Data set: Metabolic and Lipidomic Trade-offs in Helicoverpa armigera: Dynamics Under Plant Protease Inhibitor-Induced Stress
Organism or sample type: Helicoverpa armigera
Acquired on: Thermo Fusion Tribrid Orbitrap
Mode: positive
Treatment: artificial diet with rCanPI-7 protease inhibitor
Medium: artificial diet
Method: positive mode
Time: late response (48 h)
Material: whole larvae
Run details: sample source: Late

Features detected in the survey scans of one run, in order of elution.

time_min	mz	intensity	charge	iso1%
10.15	807.519	1.3e5	-	-
10.15	484.469	8.4e4	-	-
10.15	691.445	8.1e4	-	-
10.15	445.332	7.7e4	-	-
10.15	462.358	7.5e4	-	-
10.15	339.287	7.4e4	-	-
10.15	947.497	5.8e4	-	-
10.15	516.473	5.5e4	-	-
10.15	973.494	5.2e4	-	-
10.15	385.348	4.4e4	-	-
10.18	704.518	7.4e5	1	39
10.18	607.489	5.1e5	1	38
10.18	861.543	4.3e5	1	51
10.18	623.458	1.9e5	-	-
10.18	353.266	1.1e5	-	-
10.18	494.563	7.1e4	-	-
10.18	701.518	4.9e4	-	-
10.18	645.445	4.6e4	-	-
10.21	786.523	7.9e5	-	-
10.21	696.536	7.4e5	1	49
10.21	790.555	6.4e5	1	51
10.21	629.471	6.2e5	1	42
10.21	671.460	4.6e5	1	51
10.21	601.515	2.8e5	1	39
10.21	736.529	2.7e5	1	46
10.21	709.521	1.5e5	-	-
10.21	337.271	1.3e5	-	-
10.21	905.507	1.0e5	-	-
10.21	672.573	9.1e4	-	-
10.21	584.470	8.9e4	-	-
10.21	747.597	8.3e4	-	-
10.21	556.438	7.5e4	-	-
10.21	770.529	7.0e4	-	-
10.21	430.911	5.3e4	-	-
10.21	875.506	4.8e4	-	-
10.21	269.209	4.8e4	-	-
10.25	429.370	2.3e5	1	33
10.25	564.532	1.8e5	1	45
10.25	624.552	1.5e5	1	48
10.25	730.569	1.4e5	-	-
10.25	565.479	1.2e5	-	-
10.25	299.256	1.1e5	-	-
10.25	808.505	9.4e4	-	-
10.25	796.544	8.7e4	-	-
10.25	588.495	8.6e4	-	-
10.25	571.429	8.4e4	-	-
10.25	438.376	7.2e4	-	-
10.25	311.183	7.1e4	-	-
10.25	698.492	5.3e4	-	-
10.28	657.503	7.4e5	-	-
10.28	722.508	3.8e5	1	47
10.28	790.531	3.3e5	-	-
10.28	820.502	3.1e5	-	-
10.28	699.539	2.1e5	-	-
10.28	623.532	1.7e5	1	35
10.28	582.504	1.6e5	1	31
10.28	617.471	1.2e5	-	-
10.28	638.530	1.0e5	-	-
10.28	867.573	9.3e4	-	-
10.28	673.477	8.8e4	-	-
10.28	713.555	8.7e4	-	-
10.28	489.311	8.1e4	-	-
10.28	293.245	7.6e4	-	-
10.28	445.285	6.8e4	-	-
10.28	672.522	6.7e4	-	-
10.28	611.520	5.8e4	-	-
10.28	392.285	5.1e4	-	-
10.28	520.337	4.8e4	-	-
10.31	613.476	7.3e5	1	48
10.31	530.452	2.7e5	1	42
10.31	605.471	2.2e5	1	32
10.31	795.509	1.6e5	-	-
10.31	669.490	1.1e5	-	-
10.31	649.497	8.2e4	-	-
10.31	555.350	7.5e4	-	-
10.31	647.461	6.0e4	-	-
10.34	591.496	1.2e6	-	-
10.34	647.510	1.0e6	1	40
10.34	490.459	8.0e5	1	41
10.34	297.240	4.6e5	1	21
10.34	600.516	4.0e5	-	-
10.34	681.490	2.9e5	-	-
10.34	670.558	2.9e5	-	-
10.34	573.445	2.8e5	-	-
10.34	756.586	2.3e5	-	-
10.34	311.256	1.9e5	-	-
10.34	619.526	1.9e5	-	-
10.34	617.450	1.5e5	-	-
10.37	743.566	1.1e6	-	-
10.37	573.485	8.6e5	1	31
10.37	764.519	8.0e5	1	62
10.37	784.482	7.9e5	-	-
10.37	714.540	5.0e5	-	-
10.37	277.215	4.7e5	-	-
10.37	786.596	3.5e5	-	-
10.37	606.505	3.0e5	1	44
10.43	551.466	1.2e6	1	34
10.43	568.492	1.2e6	1	35
10.43	578.485	7.2e5	-	-
10.43	677.523	6.4e5	-	-
10.46	777.110	9.6e5	-	-
10.46	718.538	7.3e5	-	-
10.46	203.086	7.2e5	-	-
10.46	680.545	6.4e5	-	-
10.54	689.524	5.8e5	-	-
10.54	585.564	5.2e5	-	-
10.63	782.650	1.1e6	-	-
10.63	591.499	4.1e5	-	-
10.66	721.577	4.9e5	-	-
10.66	650.537	4.2e5	-	-
10.66	1171.836	4.1e5	-	-
10.69	733.576	7.1e5	-	-
10.69	1155.330	5.7e5	-	-
10.69	537.488	3.1e5	-	-
10.71	1185.847	8.1e5	-	-
10.71	603.535	7.7e5	1	39
10.71	577.520	6.8e5	-	-
10.71	749.531	4.6e5	-	-
10.71	737.494	2.6e5	-	-
10.74	826.606	9.1e5	1	45
10.74	1182.828	7.8e5	-	-
10.74	885.546	4.9e5	-	-
10.74	1176.825	3.5e5	-	-
10.74	589.483	2.4e5	-	-
10.77	673.530	9.7e5	-	-
10.77	612.593	7.7e5	1	63
10.77	631.491	5.4e5	-	-
10.77	635.525	5.2e5	1	54
10.77	295.227	4.4e5	-	-
10.80	532.470	1.2e6	-	-
10.80	683.511	1.1e6	1	39
10.80	801.548	1.0e6	-	-
10.80	617.515	8.6e5	1	59
10.80	748.529	5.2e5	-	-
10.80	590.514	4.2e5	-	-
10.80	691.540	3.5e5	-	-
10.80	339.290	2.7e5	-	-
10.83	721.587	1.2e6	-	-
10.83	723.541	1.1e6	1	44
10.83	574.481	9.3e5	-	-
10.83	700.573	9.2e5	-	-
10.83	608.526	8.8e5	1	32
10.83	599.465	8.7e5	1	50
10.83	698.514	7.4e5	-	-
10.83	504.478	6.2e5	-	-
10.83	562.518	5.0e5	-	-
10.86	581.514	1.1e6	-	-
10.86	603.496	8.3e5	1	45
10.86	792.575	8.2e5	-	-
10.86	598.542	8.2e5	1	39
10.86	691.576	6.8e5	1	52
10.86	580.494	6.7e5	-	-
10.86	369.352	4.9e5	-	-
10.86	786.602	4.5e5	-	-
10.86	674.533	3.8e5	-	-
10.86	516.478	3.3e5	-	-
10.86	407.291	2.8e5	-	-
10.89	760.487	6.8e5	1	62
10.89	567.499	4.7e5	-	-
10.89	584.525	3.7e5	-	-
10.89	624.520	2.5e5	-	-
10.92	804.612	8.1e5	-	-
10.92	805.618	6.8e5	-	-
10.92	427.252	5.1e5	-	-
10.95	750.544	5.8e5	1	57
10.95	587.344	3.0e5	-	-
10.95	615.496	2.3e5	-	-
10.98	704.548	5.7e5	-	-
10.98	786.501	3.3e5	-	-
10.98	311.258	2.6e5	-	-
10.98	605.373	1.8e5	-	-
11.01	754.535	6.4e5	-	-
11.01	607.392	4.0e5	-	-
11.03	766.540	9.1e5	-	-
11.06	766.576	3.7e5	-	-
11.06	539.504	3.4e5	-	-
11.09	601.519	8.8e5	-	-
11.09	202.078	6.9e5	-	-
11.09	752.414	6.1e5	-	-
11.09	576.499	5.9e5	-	-
11.09	663.545	5.4e5	-	-
11.09	727.547	4.3e5	-	-
11.12	758.507	9.4e5	-	-
11.15	548.504	7.8e5	-	-
11.18	793.558	1.2e6	-	-
11.18	882.608	8.3e5	1	75
11.18	554.515	6.4e5	-	-
11.18	536.504	6.3e5	-	-
11.18	464.144	5.5e5	-	-
11.18	790.635	5.3e5	-	-
11.18	720.554	4.7e5	-	-
11.21	1161.851	9.4e5	2	78
11.21	778.111	9.2e5	-	-
11.21	791.143	8.7e5	-	-
11.21	424.451	8.5e5	-	-
11.21	764.804	7.3e5	-	-
11.21	708.578	6.4e5	1	50
11.21	792.157	5.8e5	-	-
11.21	704.523	5.6e5	-	-
11.21	779.099	4.8e5	-	-
